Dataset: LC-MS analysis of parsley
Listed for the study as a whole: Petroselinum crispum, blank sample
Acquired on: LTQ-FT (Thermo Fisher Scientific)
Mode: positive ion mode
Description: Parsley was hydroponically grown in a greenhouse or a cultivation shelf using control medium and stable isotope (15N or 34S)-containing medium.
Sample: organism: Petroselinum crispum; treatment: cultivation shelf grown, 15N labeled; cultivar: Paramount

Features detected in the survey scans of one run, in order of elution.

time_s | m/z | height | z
1983 | 326.1445 | 5.1e4 | -
1988 | 575.1966 | 8.9e4 | 1
1988 | 610.2342 | 2.4e4 | 1
1988 | 450.1972 | 2.3e4 | 1
1988 | 324.2071 | 1.6e4 | -
1991 | 669.2286 | 5.6e4 | 1
1991 | 515.2022 | 3.2e4 | 1
1994 | 639.2543 | 3.5e4 | 1
1997 | 569.2487 | 4.7e4 | 1
2002 | 537.1861 | 4.9e4 | 1
2002 | 799.2910 | 3.5e4 | 1
2002 | 189.0677 | 1.7e4 | -
2005 | 685.1989 | 7.9e4 | 1
2007 | 625.2022 | 5.1e4 | 1
2014 | 413.1749 | 7.3e4 | 1
2014 | 594.1945 | 2.0e4 | -
2014 | 531.2333 | 1.8e4 | 1
2017 | 189.0677 | 3.6e4 | 1
2017 | 611.1865 | 2.3e4 | 1
2017 | 597.3682 | 1.4e4 | 1
2017 | 561.2125 | 1.4e4 | 1
2019 | 657.2639 | 8.4e4 | 1
2019 | 689.3271 | 2.7e4 | 1
2019 | 255.0631 | 2.5e4 | -
2019 | 819.2594 | 2.5e4 | 1
2019 | 665.2336 | 1.5e4 | 1
2021 | 651.2904 | 4.4e4 | 1
2021 | 622.2027 | 2.4e4 | -
2021 | 599.2385 | 1.3e4 | 1
2026 | 575.2603 | 1.5e4 | 1
2031 | 613.1767 | 8.3e4 | 1
2031 | 727.2349 | 3.1e4 | 1
2034 | 595.1670 | 2.3e4 | 1
2034 | 539.1757 | 1.3e4 | 1
2036 | 389.1082 | 7.4e4 | 1
2036 | 406.1347 | 6.0e4 | 1
2036 | 353.0871 | 4.6e4 | 1
2036 | 485.1296 | 3.8e4 | 1
2036 | 434.1663 | 1.5e4 | 1
2039 | 417.1161 | 6.7e4 | 1
2039 | 255.0632 | 6.6e4 | 1
2039 | 687.2354 | 2.0e4 | 1
2044 | 465.1747 | 5.1e4 | 1
2044 | 492.2085 | 3.1e4 | 1
2044 | 339.0926 | 2.9e4 | 1
2044 | 485.1065 | 2.2e4 | 1
2044 | 546.0676 | 1.5e4 | 1
2047 | 321.0821 | 1.9e4 | 1
2049 | 324.2074 | 1.8e4 | -
2052 | 359.1340 | 8.0e4 | 1
2052 | 538.2134 | 6.5e4 | 1
2052 | 414.2340 | 2.3e4 | 1
2052 | 313.0922 | 2.1e4 | 1
2055 | 386.2024 | 8.1e4 | 1
2055 | 394.2441 | 3.3e4 | 1
2055 | 366.2128 | 1.4e4 | 1
2060 | 483.1633 | 4.6e4 | 1
2060 | 436.1820 | 3.1e4 | 1
2060 | 287.0792 | 1.5e4 | 1
2063 | 647.2189 | 1.5e4 | 1
2085 | 531.2074 | 8.1e4 | 1
2085 | 566.2450 | 3.4e4 | 1
2088 | 519.1891 | 6.1e4 | 1
2088 | 318.1185 | 4.2e4 | -
2088 | 356.1631 | 3.4e4 | 1
2088 | 342.1763 | 2.1e4 | 1
2088 | 346.1501 | 1.8e4 | 1
2088 | 657.2451 | 1.4e4 | 1
2093 | 431.1817 | 1.4e4 | 1
2099 | 343.1393 | 2.8e4 | 1
2102 | 505.1925 | 3.8e4 | 1
2102 | 705.2018 | 3.6e4 | 1
2102 | 325.1911 | 3.6e4 | 1
2102 | 721.1647 | 3.6e4 | 1
2102 | 720.1580 | 2.0e4 | -
2102 | 689.2282 | 1.7e4 | 1
2102 | 387.0929 | 1.7e4 | 1
2104 | 697.2349 | 3.5e4 | 1
2107 | 479.1983 | 2.0e4 | 1
2112 | 481.2134 | 6.8e4 | 1
2112 | 503.2885 | 2.7e4 | 1
2112 | 324.2074 | 1.9e4 | -
2121 | 433.1398 | 5.4e4 | 1
2121 | 367.1323 | 1.6e4 | -
2124 | 665.2292 | 9.7e4 | 1
2124 | 339.1702 | 3.6e4 | 1
2127 | 399.1655 | 4.8e4 | 1
2127 | 434.2026 | 2.9e4 | 1
2130 | 426.2338 | 4.2e4 | 1
2130 | 743.2042 | 2.6e4 | 1
2130 | 399.1998 | 1.9e4 | 1
2133 | 423.1950 | 2.6e4 | 1
2144 | 566.1729 | 1.4e4 | 1
2147 | 471.2442 | 6.7e4 | 1
2152 | 477.1755 | 1.9e4 | 1
2160 | 661.1984 | 9.6e4 | 1
2160 | 696.2365 | 1.6e4 | -
2163 | 345.1318 | 1.8e4 | 1
2166 | 665.2305 | 3.1e4 | 1
2166 | 682.2569 | 2.8e4 | 1
2166 | 372.1659 | 2.5e4 | 1
2166 | 519.1901 | 1.6e4 | 1
2166 | 365.0641 | 1.4e4 | 1
2168 | 411.1142 | 1.4e4 | 1
2168 | 502.2507 | 1.4e4 | 1
2171 | 768.2573 | 3.8e4 | 1
2174 | 516.1931 | 4.9e4 | 1
2174 | 425.0932 | 3.7e4 | 1
2174 | 503.2085 | 2.9e4 | 1
2174 | 434.1302 | 1.3e4 | 1
2176 | 547.2449 | 5.2e4 | 1
2179 | 489.1868 | 6.8e4 | 1
2179 | 478.1765 | 3.2e4 | 2
2182 | 479.1358 | 2.5e4 | 1
2185 | 531.1771 | 3.2e4 | 1
2188 | 679.2458 | 1.3e4 | 1
2201 | 591.1928 | 5.4e4 | 1
2201 | 753.2463 | 3.2e4 | 1
2201 | 411.1141 | 3.0e4 | 1
2204 | 355.1030 | 1.3e4 | 1
2212 | 472.2184 | 2.2e4 | 1
2212 | 444.1870 | 1.3e4 | 1
2215 | 545.1723 | 3.6e4 | 1
2215 | 507.1567 | 1.4e4 | 1
2218 | 480.2449 | 1.4e4 | 1
2220 | 465.1121 | 4.9e4 | 1
2220 | 538.2140 | 1.3e4 | 1
2223 | 324.2075 | 1.9e4 | -
2223 | 492.2085 | 1.8e4 | 1
2226 | 667.2981 | 2.9e4 | 1
2229 | 768.2573 | 7.6e4 | 1
2229 | 519.1720 | 3.3e4 | -
2229 | 589.1775 | 2.1e4 | 1
2229 | 751.2314 | 1.7e4 | 1
2231 | 448.2183 | 9.2e4 | 1
2231 | 421.1845 | 5.3e4 | 1
2231 | 822.3414 | 3.9e4 | 1
2231 | 538.2869 | 2.8e4 | 1
2231 | 456.0723 | 2.7e4 | 1
2231 | 411.1143 | 2.5e4 | 1
2231 | 447.1589 | 2.4e4 | 1
2231 | 441.1166 | 2.4e4 | 1
2231 | 425.1428 | 1.4e4 | 1
2237 | 536.1985 | 3.3e4 | 1
2237 | 557.2377 | 2.0e4 | -
2237 | 759.2688 | 1.3e4 | 1
2244 | 425.1746 | 4.2e4 | 1
2244 | 425.0937 | 2.6e4 | 1
2244 | 470.2329 | 2.1e4 | 1
2244 | 339.1035 | 1.7e4 | 1
2247 | 697.1630 | 9.7e4 | 1
2247 | 528.1937 | 2.7e4 | 1
2247 | 895.3217 | 2.6e4 | 1
2250 | 578.2100 | 1.4e4 | 1
2252 | 341.1390 | 5.3e4 | -
2252 | 478.1931 | 5.0e4 | 1
2252 | 519.2451 | 3.8e4 | 1
2252 | 584.2720 | 3.3e4 | 1
2252 | 387.2024 | 2.3e4 | 1
2252 | 534.1834 | 1.5e4 | 1
2258 | 481.1720 | 2.0e4 | 1
2263 | 714.2833 | 7.6e4 | 1
2266 | 783.2367 | 6.4e4 | 1
2271 | 405.1189 | 1.9e4 | -
2274 | 447.1592 | 2.2e4 | 1
2276 | 380.1924 | 1.9e4 | 1
2276 | 535.1828 | 1.7e4 | 1
2276 | 408.2239 | 1.3e4 | 1
2279 | 380.1374 | 7.5e4 | 1
2279 | 919.3423 | 4.6e4 | 1
2281 | 373.1287 | 6.0e4 | -
2281 | 341.1389 | 4.9e4 | 1
2281 | 503.1925 | 3.2e4 | 1
2281 | 577.1701 | 1.8e4 | 1
2281 | 503.2893 | 1.6e4 | 1
2281 | 359.1498 | 1.6e4 | -
2281 | 561.1960 | 1.4e4 | 1
2287 | 522.2180 | 9.0e4 | 1
2287 | 855.4043 | 1.9e4 | 1
2289 | 829.2058 | 2.3e4 | 1
2289 | 441.2339 | 2.0e4 | 1
2292 | 757.2202 | 2.6e4 | 1
2292 | 485.1665 | 2.0e4 | 1
2295 | 324.2076 | 1.8e4 | -
2303 | 520.2031 | 7.0e4 | 1
2303 | 570.2193 | 5.3e4 | -
2303 | 801.2249 | 1.6e4 | 1
2308 | 463.1405 | 5.4e4 | 1
2308 | 677.2402 | 3.5e4 | 1
2308 | 333.1912 | 2.5e4 | 1
2314 | 373.1134 | 3.2e4 | 1
2316 | 518.2453 | 2.2e4 | 1
2316 | 523.2008 | 1.6e4 | 1
2316 | 501.2188 | 1.3e4 | 1
2322 | 499.2396 | 5.2e4 | 1
2324 | 535.1092 | 4.3e4 | 1
2330 | 813.2100 | 8.1e4 | 1
2330 | 425.0933 | 7.6e4 | 1
2330 | 407.0829 | 2.0e4 | 1
2330 | 515.1410 | 1.8e4 | 1
